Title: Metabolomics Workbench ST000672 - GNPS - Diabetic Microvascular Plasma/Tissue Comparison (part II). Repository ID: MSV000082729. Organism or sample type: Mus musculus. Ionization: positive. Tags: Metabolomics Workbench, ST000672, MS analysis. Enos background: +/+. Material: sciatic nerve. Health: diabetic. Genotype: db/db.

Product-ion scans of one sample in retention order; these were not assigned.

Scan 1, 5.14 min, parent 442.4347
mz int
59.063 914
88.114 66
88.126 10
100.111 20
102.127 31
165.088 149
233.155 15
425.335 157
425.364 10
442.436 1000

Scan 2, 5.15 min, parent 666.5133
mz int
104.109 11
184.073 101
517.447 11
551.495 22
590.424 10
590.454 51
608.461 1000
609.146 12
631.500 24
666.517 194

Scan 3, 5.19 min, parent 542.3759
mz int
88.111 87
196.969 109
206.992 111
209.014 90
210.998 90
225.003 427
235.028 178
253.038 173
357.223 146
357.241 176
477.290 339
507.296 105
507.331 1000
525.344 284

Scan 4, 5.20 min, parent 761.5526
mz int
184.073 96
185.076 19
575.500 126
576.503 1000
620.477 30

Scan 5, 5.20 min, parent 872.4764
mz int
184.072 115
367.191 81
457.198 72
503.185 500
630.439 19
687.520 24
687.619 81
687.649 20
785.438 513
812.594 35
813.498 40
814.624 55
869.928 41
872.469 1000

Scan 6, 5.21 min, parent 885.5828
mz int
625.515 79
699.528 104
700.533 1000

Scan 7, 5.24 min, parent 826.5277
mz int
184.072 131
279.166 63
311.259 326
313.274 634
391.281 307
436.342 368
549.484 1000
567.490 216
567.552 127
711.626 92
746.579 761
766.362 87
808.575 348
826.522 876

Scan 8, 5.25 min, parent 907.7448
mz int
283.016 14
517.470 1000
625.509 11
647.499 18
722.517 27
847.453 12

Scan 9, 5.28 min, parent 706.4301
mz int
104.110 19
184.073 228
185.075 28
523.492 12
531.307 25
543.317 33
543.348 11
587.340 12
590.382 73
646.415 93
688.537 20
689.511 22
689.546 11
706.427 1000

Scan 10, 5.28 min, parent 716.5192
mz int
184.074 84
337.266 30
455.189 36
571.361 36
573.490 1000
575.491 47
601.511 149
608.447 77
608.469 27
631.449 85
657.386 105
698.546 29
699.487 55
716.515 655

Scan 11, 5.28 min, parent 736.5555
mz int
184.072 199
282.276 16
283.282 11
595.466 82
678.503 1000
719.540 16
736.546 520

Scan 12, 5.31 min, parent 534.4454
mz int
59.063 100
88.083 19
88.113 604
100.116 34
143.118 60
144.111 40
397.039 160
427.086 56
461.398 29
461.422 58
475.286 29
517.210 31
517.313 76
534.447 1000

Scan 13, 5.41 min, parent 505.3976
mz int
59.063 403
115.089 7
123.115 6
366.328 10
392.284 9
422.230 6
432.383 46
488.481 7
503.791 5
505.400 1000

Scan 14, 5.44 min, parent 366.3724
mz int
88.113 318
95.087 20
173.056 20
201.051 47
223.074 50
223.111 43
237.233 23
265.250 24
279.094 694
284.288 31
324.182 20
331.330 125
349.351 180
366.372 1000

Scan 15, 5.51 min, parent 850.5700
mz int
457.202 132
481.197 306
572.535 312
577.521 206
590.544 170
665.544 543
667.467 467
667.571 178
752.603 1000
763.455 514
770.585 131
770.610 198
791.455 514
792.536 73

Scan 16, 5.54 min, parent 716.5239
mz int
184.074 211
536.500 43
573.487 50
575.495 44
601.521 165
609.262 34
631.451 27
657.391 32
673.405 28
681.383 28
681.558 38
698.576 26
699.501 49
716.516 1000

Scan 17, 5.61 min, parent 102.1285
mz int
57.074 9
58.069 24
59.915 8
60.047 616
60.084 308
74.098 11
102.129 1000

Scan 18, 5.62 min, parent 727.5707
mz int
125.004 9
146.980 12
184.072 324
519.482 13
522.453 28
522.475 17
543.424 13
544.424 23
544.448 39
667.430 17
668.427 101
709.563 33
725.266 18
727.568 1000

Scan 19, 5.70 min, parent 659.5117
mz int
59.063 46
394.363 30
413.302 19
414.306 17
471.392 150
471.413 42
495.445 33
496.440 132
510.463 36
529.408 25
583.461 37
601.452 33
657.407 24
659.512 1000

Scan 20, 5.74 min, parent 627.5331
mz int
119.086 5
149.074 8
203.179 13
267.269 7
269.225 9
341.305 166
378.373 6
395.315 11
420.382 30
497.413 184
609.464 91
625.533 10
627.531 1000

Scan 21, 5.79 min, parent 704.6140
mz int
86.098 17
125.000 49
184.073 1000
185.076 304
686.567 81
702.322 49

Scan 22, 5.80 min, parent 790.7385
mz int
184.073 13
369.350 43
404.387 16
603.531 177
604.535 227
605.538 1000
649.510 47
732.544 11

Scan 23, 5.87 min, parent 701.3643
mz int
184.073 1000
264.269 80
265.271 92
282.277 33
283.284 21
503.485 25
520.512 32
521.510 124
539.485 45
539.526 39
560.486 26
682.532 58
683.563 393
683.617 22

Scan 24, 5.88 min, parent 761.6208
mz int
184.073 424
185.077 28
620.526 16
685.563 11
703.574 1000

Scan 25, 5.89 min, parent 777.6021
mz int
184.073 153
578.521 13
591.533 36
592.537 326
628.526 5
636.499 9
651.525 9
719.539 71
775.135 10
777.606 1000

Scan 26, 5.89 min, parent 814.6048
mz int
184.073 102
341.306 10
342.310 16
627.538 51
628.537 59
629.547 1000
673.515 54
756.552 456

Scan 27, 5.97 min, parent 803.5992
mz int
184.072 138
533.234 9
591.530 14
592.539 11
603.529 65
604.533 278
618.552 119
620.468 13
679.564 22
680.564 23
688.625 14
744.460 13
745.559 9
803.611 1000

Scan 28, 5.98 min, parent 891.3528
mz int
613.551 8
614.555 31
629.550 7
630.555 9
631.556 28
705.576 33
706.581 262
874.588 20
891.351 1000

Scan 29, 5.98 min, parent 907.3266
mz int
602.523 13
603.527 20
604.527 23
629.543 261
630.550 1000
889.581 15
890.583 194
907.330 126

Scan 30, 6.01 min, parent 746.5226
mz int
184.073 81
185.076 17
310.273 58
311.257 41
339.288 330
362.244 117
385.273 247
408.251 24
508.280 18
549.478 21
561.521 28
605.489 109
728.512 26
746.524 1000
